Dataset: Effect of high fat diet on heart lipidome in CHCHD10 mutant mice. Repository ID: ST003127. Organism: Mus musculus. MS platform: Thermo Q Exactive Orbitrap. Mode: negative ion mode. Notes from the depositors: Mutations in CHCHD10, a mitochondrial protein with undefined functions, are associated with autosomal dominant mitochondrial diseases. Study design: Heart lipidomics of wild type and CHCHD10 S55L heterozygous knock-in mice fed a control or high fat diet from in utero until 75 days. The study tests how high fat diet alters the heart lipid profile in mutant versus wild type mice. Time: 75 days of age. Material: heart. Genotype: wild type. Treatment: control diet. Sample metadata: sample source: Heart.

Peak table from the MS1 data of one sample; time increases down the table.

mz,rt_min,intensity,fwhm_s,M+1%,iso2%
494.1067,25.67,2.1e5,139,-,-
493.1127,25.71,4.6e4,124,-,-
495.1097,25.75,5.6e4,118,-,-
296.0629,26.06,4.5e4,142,-,-
766.5412,26.18,4.2e5,5,47,-
790.5413,26.18,4.0e5,5,55,-
854.5940,26.18,1.6e5,5,51,-
774.5464,26.18,1.6e5,5,47,18
878.5943,26.18,1.2e5,5,53,-
746.5156,26.18,1.2e5,5,50,-
804.5785,26.18,1.1e5,5,53,-
609.5589,26.18,1.1e5,5,-,-
832.6096,26.18,9.6e4,5,50,-
830.5943,26.18,9.5e4,5,34,-
880.6082,26.18,7.4e4,6,-,-
581.5278,26.18,7.1e4,5,32,-
885.5529,26.18,7.0e4,6,54,-
750.5470,26.18,4.9e4,4,-,-
742.5413,26.18,4.8e4,9,-,-
762.5107,26.18,4.1e4,5,33,-
850.5621,26.41,4.7e4,5,-,-
393.1727,26.55,8.9e4,144,-,-
633.8868,26.63,6.1e4,147,-,-
407.1881,26.72,6.5e4,141,-,-
636.8803,26.72,4.9e4,149,-,-
634.8829,27.07,1.3e5,147,45,-
379.1569,27.07,8.9e4,144,-,-
632.8876,27.07,5.7e4,147,-,-
878.5943,27.11,1.2e5,5,49,-
854.5943,27.11,8.7e4,5,68,-
850.5617,27.11,8.1e4,6,51,-
804.5782,27.11,6.7e4,5,50,-
746.5156,27.11,6.3e4,6,68,-
885.5526,27.11,5.0e4,6,-,-
832.6088,27.11,4.5e4,5,-,-
767.5449,27.11,4.4e4,5,-,-
762.5103,27.11,4.2e4,6,-,-
231.9321,27.32,2.0e5,14,-,-
316.9099,27.32,5.2e4,12,-,-
384.8977,27.32,4.6e4,14,-,-
